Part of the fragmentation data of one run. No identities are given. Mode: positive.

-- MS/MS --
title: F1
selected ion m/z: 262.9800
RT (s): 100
# m/z|Relative
104.9935|36.9
129.0668|7.2
132.0607|100.0
136.8965|4.8
165.0303|6.2
175.1886|5.6
180.9286|7.7
189.1118|6.1
203.0582|5.5
205.0756|11.2
245.1257|59.7

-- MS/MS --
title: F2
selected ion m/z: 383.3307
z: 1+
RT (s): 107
# m/z|Relative
95.1049|2.6
135.1036|3.2
145.1381|3.2
157.1957|9.7
163.1566|6.4
175.1311|3.8
189.1882|2.8
193.2217|3.4
213.2657|2.9
217.2650|4.8
239.2691|4.2
247.2792|14.0
253.2108|3.6
285.3134|5.9
293.0905|3.5
298.9976|4.2
301.0710|4.3
323.0117|10.4
325.0400|3.8
326.0916|3.4
339.0381|4.3
347.2561|2.6
365.3038|64.0
366.3580|6.5
383.3268|100.0

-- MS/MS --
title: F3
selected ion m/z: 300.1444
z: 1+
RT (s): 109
# m/z|Relative
128.9363|14.2
144.1841|7.7
156.9977|13.5
160.1958|12.0
171.0352|4.4
184.0597|4.5
185.0923|8.8
213.2114|4.5
214.8804|19.1
215.8230|6.7
239.9952|5.1
241.2341|23.5
242.1512|17.0
243.0310|15.9
254.2609|17.2
256.3042|9.2
257.1161|13.4
258.1439|16.1
259.0624|12.1
268.2875|10.7
272.2898|5.6
282.2952|83.2
283.2769|100.0

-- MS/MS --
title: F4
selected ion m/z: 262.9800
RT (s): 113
# m/z|Relative
105.0300|40.8
105.9946|4.7
123.1146|5.4
128.9813|11.1
133.0196|4.2
135.1192|9.6
149.1817|13.4
163.0632|16.2
164.8825|15.0
181.0210|7.8
193.1265|6.0
203.1922|6.9
206.0328|6.7
220.2374|6.2
234.9797|7.0
245.2395|100.0
246.1711|11.7
256.9544|4.1

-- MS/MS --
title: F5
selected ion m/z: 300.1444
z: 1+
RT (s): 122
# m/z|Relative
119.0178|7.5
139.0455|12.3
146.9486|4.7
159.1467|8.2
164.9918|14.6
167.9772|6.7
175.1872|5.0
180.1919|7.6
191.1051|5.1
207.1608|9.9
212.9892|7.9
222.2002|7.7
227.2521|7.0
230.2363|10.6
236.0027|6.3
239.1723|7.9
240.2468|17.3
241.0612|15.2
242.2033|14.1
254.2538|9.4
255.1988|6.1
256.1423|4.6
268.3175|8.2
282.2910|72.9
283.1798|100.0

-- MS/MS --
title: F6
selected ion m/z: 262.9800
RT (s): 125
# m/z|Relative
105.0228|23.0
129.1074|4.1
132.1307|100.0
149.0598|8.0
165.0778|10.5
181.1504|8.0
189.1858|4.8
203.0969|6.6
205.0673|5.1
245.1589|60.1

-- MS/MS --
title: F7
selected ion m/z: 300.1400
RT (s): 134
# m/z|Relative
142.1781|4.3
210.0809|7.0
241.0053|13.7
255.1831|27.0
256.2401|8.9
257.2096|15.3
258.9001|17.8
277.1430|4.9
282.1877|40.6
283.2163|100.0

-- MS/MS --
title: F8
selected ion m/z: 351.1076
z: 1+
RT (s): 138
# m/z|Relative
107.0344|4.7
115.0942|8.7
163.1167|44.5
164.1229|42.1
164.9195|5.9
165.1281|9.2
171.1202|34.5
191.0897|33.0
192.0957|100.0
193.1009|68.8
194.1058|11.6
210.1289|52.3
211.1342|49.9
232.7937|4.7
238.0332|5.2
245.1057|4.7
278.1091|4.1
292.8694|10.5
303.3096|10.0
304.3148|22.5
305.3218|15.4

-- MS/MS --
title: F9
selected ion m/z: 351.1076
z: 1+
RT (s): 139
# m/z|Relative
133.0680|5.0
134.1515|4.2
162.1164|6.1
163.1207|13.9
164.2041|12.2
171.2036|11.1
193.2160|4.7
210.0847|100.0
211.1232|98.6
212.0408|13.6
219.1893|10.3
227.0786|5.4
231.1003|8.4
253.2544|11.8
272.2673|4.8
287.2821|4.7
293.2190|10.7
305.3587|22.6
307.1117|5.9
315.3526|6.4
316.2258|5.5
317.2551|4.1
319.1513|10.7
322.8394|4.3
331.3800|29.3
332.3320|54.2
333.2621|90.5

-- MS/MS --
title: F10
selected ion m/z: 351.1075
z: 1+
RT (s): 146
# m/z|Relative
133.0840|6.2
134.0909|4.9
163.1167|54.9
164.1228|42.6
165.1280|9.0
171.1201|12.3
191.0893|40.1
192.0956|100.0
193.1012|75.9
194.1070|12.8
210.1283|47.0
211.1343|37.5
300.6914|4.6
303.3083|8.2
304.3138|16.3
305.3206|14.4
351.1079|16.7

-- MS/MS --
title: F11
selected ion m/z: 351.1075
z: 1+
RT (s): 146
# m/z|Relative
163.1833|7.9
164.1652|11.3
171.1930|6.8
172.1579|4.6
191.1399|5.9
192.1160|10.8
193.1835|12.6
210.0950|70.8
211.1279|100.0
293.1791|6.0
303.3168|9.2
305.3823|16.0
309.2080|9.1
315.2077|4.6
319.1288|7.4
332.3531|66.2
333.4147|62.0

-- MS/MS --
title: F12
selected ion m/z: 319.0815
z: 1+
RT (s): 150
# m/z|Relative
133.1640|4.9
170.2040|4.6
177.1846|4.7
191.1757|11.7
193.0179|16.3
199.9905|4.9
202.2295|14.9
209.2374|8.0
213.1119|4.9
231.1857|11.0
235.1405|4.4
237.1632|10.6
254.0732|13.9
257.3113|9.6
259.2251|22.9
260.1906|11.7
261.0982|13.8
262.2570|5.8
263.1356|22.9
273.2180|18.1
275.2721|8.5
283.1391|15.7
287.2242|29.7
289.0040|8.1
301.2907|100.0
302.2573|64.1
302.9182|5.4
305.0583|19.6

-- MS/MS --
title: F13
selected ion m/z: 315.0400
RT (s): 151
# m/z|Relative
219.0462|4.5
255.1487|8.4
282.9428|100.0
287.1228|10.4
297.1162|30.0
298.1417|9.5

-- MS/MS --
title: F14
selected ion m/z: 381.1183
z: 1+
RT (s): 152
# m/z|Relative
114.9994|4.7
128.9533|32.0
150.0135|14.8
154.1606|4.4
164.9198|5.9
254.0923|100.0
309.1649|4.9
336.2727|4.3
340.8836|8.7
371.1774|4.4

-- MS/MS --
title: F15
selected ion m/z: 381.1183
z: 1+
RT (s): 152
# m/z|Relative
150.0428|11.5
155.0086|12.2
177.0952|6.2
209.2079|9.6
219.0688|5.4
233.0712|9.3
237.2263|6.3
254.0728|66.7
263.2082|7.6
264.1930|7.5
267.1983|8.1
271.2802|5.9
289.3272|12.5
291.3387|8.1
293.1718|25.5
294.1424|19.4
299.0811|27.0
305.1448|7.5
307.1139|11.8
318.3562|6.5
321.1133|14.5
323.0208|60.9
324.0742|5.9
349.1805|38.7
353.3683|6.5
363.1591|100.0
364.1898|21.0
372.3144|10.8

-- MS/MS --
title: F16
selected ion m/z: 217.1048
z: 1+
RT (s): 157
# m/z|Relative
89.1135|4.5
117.0695|5.6
125.0164|5.2
128.9197|11.2
133.0087|15.0
134.0006|6.2
135.0795|15.5
143.0723|11.4
152.9738|4.2
155.0841|21.6
157.0937|16.9
158.0366|20.1
171.1774|6.9
173.1407|16.7
175.9743|5.5
184.8109|8.1
189.0384|7.4
198.9162|100.0

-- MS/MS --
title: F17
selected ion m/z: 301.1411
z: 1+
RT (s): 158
# m/z|Relative
128.9535|17.5
211.8990|4.2
241.0979|6.8
245.0797|11.7
255.1131|100.0
269.1349|7.9
283.1079|19.1

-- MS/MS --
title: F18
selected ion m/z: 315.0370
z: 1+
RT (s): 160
# m/z|Relative
191.0899|4.9
219.0006|7.1
233.1491|7.6
255.2875|9.6
257.2280|6.6
283.0593|100.0
284.1713|4.2
287.1660|33.3
296.3323|4.1
297.1837|67.4
298.2160|23.8

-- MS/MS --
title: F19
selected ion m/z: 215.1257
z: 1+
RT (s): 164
# m/z|Relative
97.0733|10.7
115.1041|5.4
119.1232|100.0
155.0536|7.9
159.1533|4.4
183.1633|5.8
187.0710|29.1
196.2155|10.8
197.1696|5.1

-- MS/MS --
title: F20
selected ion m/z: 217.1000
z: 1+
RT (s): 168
# m/z|Relative
58.0726|4.9
111.0889|9.6
125.1001|11.4
133.0373|4.9
143.0149|9.1
146.9636|7.6
153.1606|15.5
155.1096|21.5
158.0582|37.5
173.2201|52.6
175.1812|15.2
181.0877|10.2
189.1567|38.9
199.2394|100.0

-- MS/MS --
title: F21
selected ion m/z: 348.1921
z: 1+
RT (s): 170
# m/z|Relative
128.9706|7.3
155.0249|6.8
162.0301|12.3
181.1061|13.8
190.0266|14.1
192.2301|9.8
202.2136|10.2
208.1664|18.5
209.0686|93.5
210.1129|15.4
216.0084|7.4
229.1474|28.3
243.1508|9.7
260.3265|10.6
265.8488|15.0
266.9948|21.2
272.2396|8.0
288.0547|10.6
290.1420|28.0
292.1939|14.9
304.0030|6.6
306.2162|7.1
312.0988|8.9
314.0909|6.3
316.0964|12.7
320.3357|5.6
330.2323|100.0
331.3413|32.2

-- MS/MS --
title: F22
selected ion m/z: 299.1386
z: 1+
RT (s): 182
# m/z|Relative
119.0592|6.3
139.9564|4.6
147.0983|6.7
169.1953|4.6
199.0566|34.6
211.2144|15.2
215.1582|9.9
224.2007|6.4
227.1760|4.6
229.2867|9.8
235.2206|6.9
239.0795|29.9
240.2995|11.3
241.1830|4.4
243.1198|14.4
257.2205|33.3
258.2231|18.0
263.2819|28.1
267.2101|7.6
271.2125|43.5
279.3395|4.0
281.2784|100.0
282.3131|10.0

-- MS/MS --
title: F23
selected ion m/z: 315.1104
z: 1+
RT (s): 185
# m/z|Relative
85.0294|17.8
153.1153|9.3
255.1574|100.0
256.1740|28.1
297.1256|7.7

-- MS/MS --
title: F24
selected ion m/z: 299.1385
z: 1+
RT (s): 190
# m/z|Relative
119.1239|8.4
140.1540|4.0
171.1054|4.5
178.1457|4.1
183.0908|9.4
193.1658|6.7
197.0502|7.2
199.1064|55.2
200.2111|7.8
203.1672|5.8
211.2487|17.4
212.1531|4.2
229.0457|17.6
241.2354|5.1
243.2302|12.6
253.1765|14.5
254.0956|11.3
255.2570|11.8
256.1944|7.8
257.1215|9.7
258.2842|39.3
263.2748|19.5
264.1771|6.6
271.2429|26.1
276.2401|10.5
281.1895|100.0
282.2271|5.4

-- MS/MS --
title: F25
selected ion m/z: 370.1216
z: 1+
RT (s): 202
# m/z|Relative
135.0471|10.2
147.0994|8.4
149.1576|15.3
156.0018|8.0
161.0163|14.6
189.1931|10.5
201.8822|7.4
203.1648|10.7
215.1886|8.3
229.2523|10.3
233.2238|16.8
234.2685|4.7
243.2192|20.5
244.2126|5.9
257.3152|8.8
258.2562|5.7
259.2159|14.9
273.3251|7.9
283.1764|7.6
285.0886|5.8
287.2848|13.9
294.1381|9.2
322.1350|100.0
323.2175|7.9
338.0758|34.6
352.0782|9.9
353.1722|4.8
370.1258|25.1

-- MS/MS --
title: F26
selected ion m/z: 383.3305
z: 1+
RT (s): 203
# m/z|Relative
107.0466|5.1
109.0989|7.0
133.0920|5.2
147.0190|5.7
149.1440|6.1
157.1294|16.8
161.1495|5.9
163.1739|11.5
177.1377|7.0
183.2099|5.1
201.2448|5.4
213.1501|6.8
225.2029|7.3
239.1303|7.8
247.2145|20.4
253.1251|6.8
257.2475|6.3
271.2460|8.7
285.1065|9.5
295.3065|5.6
299.1874|12.0
322.9529|26.6
325.1281|5.2
337.1505|6.4
351.0336|11.0
355.3830|7.4
365.2956|100.0
366.3139|17.4

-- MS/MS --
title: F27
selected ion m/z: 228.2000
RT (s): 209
# m/z|Relative
175.2003|41.6
193.1765|98.3
211.2017|100.0

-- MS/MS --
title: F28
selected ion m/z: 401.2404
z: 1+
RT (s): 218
# m/z|Relative
95.0851|11.4
128.9536|22.6
155.0482|8.0
167.8855|9.0
171.1941|8.0
240.1425|9.8
252.0391|9.5
328.9147|9.5
330.2678|10.4
340.8785|14.4
345.1463|100.0
365.3216|13.3
383.3308|39.4

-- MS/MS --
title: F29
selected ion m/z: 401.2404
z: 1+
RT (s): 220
# m/z|Relative
176.9947|7.2
201.1472|4.3
217.1991|5.9
219.1689|6.7
239.2795|5.3
271.2434|6.6
275.3238|5.3
300.2215|8.2
301.2004|19.3
307.2599|4.6
313.2866|10.2
314.2297|7.5
317.0379|4.1
319.1667|18.2
329.3072|5.5
340.9968|18.3
341.8525|7.9
343.3130|44.2
344.1769|4.9
345.2189|65.1
359.3276|6.8
365.3909|24.1
369.0808|10.1
382.3148|4.7
383.3455|100.0
384.3721|6.7
387.4232|6.8
392.7462|23.3

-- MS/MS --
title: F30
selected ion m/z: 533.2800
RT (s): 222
# m/z|Relative
286.9827|9.2
369.0676|21.1
371.1532|8.1
389.3491|7.7
403.3556|16.4
411.4768|7.0
413.3140|9.0
435.3390|17.2
443.2123|29.5
446.2455|8.5
447.9681|13.9
449.1824|12.7
450.9128|36.3
452.0285|9.7
469.2326|82.5
473.0584|60.9
474.0099|10.6
475.3124|18.6
489.1655|23.2
490.1786|21.3
490.9664|11.1
491.9527|9.5
495.2841|7.8
497.0652|15.0
501.2434|100.0
515.2184|82.4
516.3238|55.5
525.1600|31.3

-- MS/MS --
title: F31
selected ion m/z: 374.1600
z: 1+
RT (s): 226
# m/z|Relative
148.0507|2.5
176.0819|50.9
177.0857|10.0
374.1561|100.0

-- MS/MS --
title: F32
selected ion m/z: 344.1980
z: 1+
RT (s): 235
# m/z|Relative
102.0916|8.8
104.9921|100.0
109.9496|6.9
112.8929|5.7
128.9532|30.6
180.9782|10.6
211.7761|6.0
241.2357|8.9
262.8972|40.3
262.9813|70.4
280.9090|18.4
284.1932|25.4
285.2084|29.5
312.0387|6.8
318.9015|11.0

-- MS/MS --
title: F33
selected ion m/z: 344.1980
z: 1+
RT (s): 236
# m/z|Relative
85.0791|22.4
86.0642|11.2
184.2387|4.2
188.0893|4.1
200.2010|5.5
243.2320|18.0
244.1761|45.5
260.9879|6.5
262.0721|5.4
263.0148|56.2
269.2124|4.0
284.2794|20.8
285.2623|100.0
286.1508|33.8
300.2134|6.5
312.2868|6.4
326.3383|31.6
327.1208|47.6

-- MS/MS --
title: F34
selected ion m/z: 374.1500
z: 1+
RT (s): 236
# m/z|Relative
128.9534|3.2
176.0817|50.4
177.0854|6.0
374.1555|100.0

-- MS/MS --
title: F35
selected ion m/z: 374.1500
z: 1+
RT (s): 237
# m/z|Relative
129.1072|9.9
176.1747|39.1
213.0154|10.8
239.1619|10.1
269.2286|11.9
271.0715|12.6
288.8434|15.0
292.0711|21.6
296.3392|10.5
300.1559|9.4
303.2771|26.2
305.3420|12.6
311.0928|17.9
314.1681|67.1
315.0783|18.7
315.9998|26.3
317.1557|28.1
319.1811|9.6
320.0867|14.4
332.2259|30.9
333.2332|45.1
338.2087|26.7
339.3705|52.5
342.1736|14.4
345.0309|12.2
351.0415|15.5
356.2634|70.7
357.2632|100.0

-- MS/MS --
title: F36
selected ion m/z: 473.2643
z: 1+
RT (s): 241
# m/z|Relative
119.0853|75.8
191.7695|24.6
199.0209|63.7
299.2628|23.6
316.0576|21.1
348.9284|19.9
351.2072|21.8
357.1469|97.9
360.9157|22.8
361.1565|58.9
391.1715|33.0
409.1746|76.1
417.2211|81.6
437.2632|100.0

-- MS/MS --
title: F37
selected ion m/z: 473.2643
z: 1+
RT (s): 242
# m/z|Relative
199.0760|6.5
329.2408|5.3
357.1694|7.1
387.6955|5.8
391.0857|11.6
413.1151|18.8
415.1303|100.0
416.0756|4.2
417.2281|23.1
428.8023|5.8
431.3720|5.7
437.2172|47.1
455.1295|49.8

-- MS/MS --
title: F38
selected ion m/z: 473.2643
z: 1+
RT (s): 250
# m/z|Relative
207.1564|5.4
246.2182|5.8
249.2596|6.7
262.1838|8.7
279.2538|5.1
285.2586|4.9
317.1913|7.9
320.3578|6.0
339.3444|10.8
354.9211|5.6
355.9839|5.8
356.8321|9.9
365.6790|9.0
377.2830|7.8
384.4406|8.0
388.7331|5.8
391.0935|40.6
412.7474|10.4
414.3656|9.2
415.1385|84.2
417.2536|47.5
427.2805|14.3
429.1909|7.4
430.8619|4.5
435.6891|6.0
437.2022|100.0
456.3823|10.2
464.3087|9.9

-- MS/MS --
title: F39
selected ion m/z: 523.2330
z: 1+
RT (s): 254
# m/z|Relative
283.1147|4.7
284.2979|4.8
355.2254|6.3
381.0235|7.0
385.4645|6.0
407.0416|12.4
407.9691|5.5
436.2688|8.7
438.0650|10.5
441.0765|7.0
451.2069|7.4
452.6647|7.7
463.1939|14.5
464.6903|12.6
465.3190|61.0
486.5375|9.1
487.3758|15.6
491.3290|5.5
492.5364|4.8
496.9735|12.0
504.4679|100.0
505.3952|43.8
506.2391|9.0

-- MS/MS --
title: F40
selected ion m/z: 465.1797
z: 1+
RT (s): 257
# m/z|Relative
387.1718|47.1
409.1006|100.0
433.1501|74.9
447.3585|4.6

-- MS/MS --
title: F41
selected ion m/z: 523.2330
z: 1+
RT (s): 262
# m/z|Relative
256.2021|4.3
438.0160|4.7
441.1366|6.0
463.0418|9.4
465.1501|100.0
479.3202|4.9
487.1411|4.7
505.4254|14.2

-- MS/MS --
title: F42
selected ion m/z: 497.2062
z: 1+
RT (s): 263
# m/z|Relative
197.0327|12.2
401.1843|46.0
419.1912|100.0
440.1250|5.2
441.1332|8.2
447.1260|24.5
465.1482|60.7
479.1682|28.4

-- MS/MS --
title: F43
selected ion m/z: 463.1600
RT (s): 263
# m/z|Relative
275.0080|19.8
351.0390|20.5
407.1014|100.0
463.1643|38.8

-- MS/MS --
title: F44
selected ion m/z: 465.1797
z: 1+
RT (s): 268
# m/z|Relative
331.0876|4.2
387.1440|63.7
408.1059|6.0
409.0837|74.4
433.1076|100.0

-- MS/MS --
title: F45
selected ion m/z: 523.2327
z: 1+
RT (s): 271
# m/z|Relative
463.2577|12.5
465.1828|100.0
504.9282|15.1

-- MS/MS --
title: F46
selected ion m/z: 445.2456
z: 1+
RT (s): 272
# m/z|Relative
157.0386|5.9
279.0656|5.4
315.3686|7.2
325.3099|4.8
333.2864|5.9
363.0066|30.8
385.0917|26.0
387.4287|8.5
389.2067|4.8
403.3037|8.7
409.3470|7.9
413.3585|9.1
417.4087|6.1
427.3405|100.0
428.4761|10.9
429.1360|47.7
436.6946|20.5

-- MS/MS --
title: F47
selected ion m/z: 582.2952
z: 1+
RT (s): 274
# m/z|Relative
195.0416|18.2
313.1201|8.4
369.1825|22.6
439.1279|62.9
495.1905|100.0

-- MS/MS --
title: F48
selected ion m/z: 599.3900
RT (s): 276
# m/z|Relative
166.0915|4.4
184.1277|51.0
216.0710|38.3
298.1619|100.0
302.1381|13.8
385.2609|21.3
459.3197|4.8
467.3234|19.8
499.2647|48.5
539.1072|7.3

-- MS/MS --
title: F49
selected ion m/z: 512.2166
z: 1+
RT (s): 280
# m/z|Relative
184.0922|17.8
427.2586|8.7
440.1918|9.3
440.9357|9.0
451.9113|4.7
453.2658|4.9
454.3269|7.3
476.3165|4.9
493.3548|4.9
494.3558|60.1
495.2890|100.0
503.8112|10.6

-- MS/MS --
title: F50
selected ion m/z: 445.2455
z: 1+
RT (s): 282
# m/z|Relative
157.0563|8.2
283.2526|8.5
287.1525|5.1
332.2992|16.7
356.9137|10.9
363.0651|52.6
369.1344|26.6
374.3167|5.6
385.3235|42.8
387.2826|9.4
408.9899|19.7
417.3499|10.8
428.5056|7.8
429.1122|100.0
436.8164|33.7

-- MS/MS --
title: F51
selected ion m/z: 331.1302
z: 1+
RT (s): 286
# m/z|Relative
83.0278|7.5
174.9619|60.3
181.1208|7.9
226.9680|4.8
231.0085|35.3
275.0515|100.0
299.0711|8.3
313.2271|24.8

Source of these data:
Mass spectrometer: LTQ Velos ETD
Study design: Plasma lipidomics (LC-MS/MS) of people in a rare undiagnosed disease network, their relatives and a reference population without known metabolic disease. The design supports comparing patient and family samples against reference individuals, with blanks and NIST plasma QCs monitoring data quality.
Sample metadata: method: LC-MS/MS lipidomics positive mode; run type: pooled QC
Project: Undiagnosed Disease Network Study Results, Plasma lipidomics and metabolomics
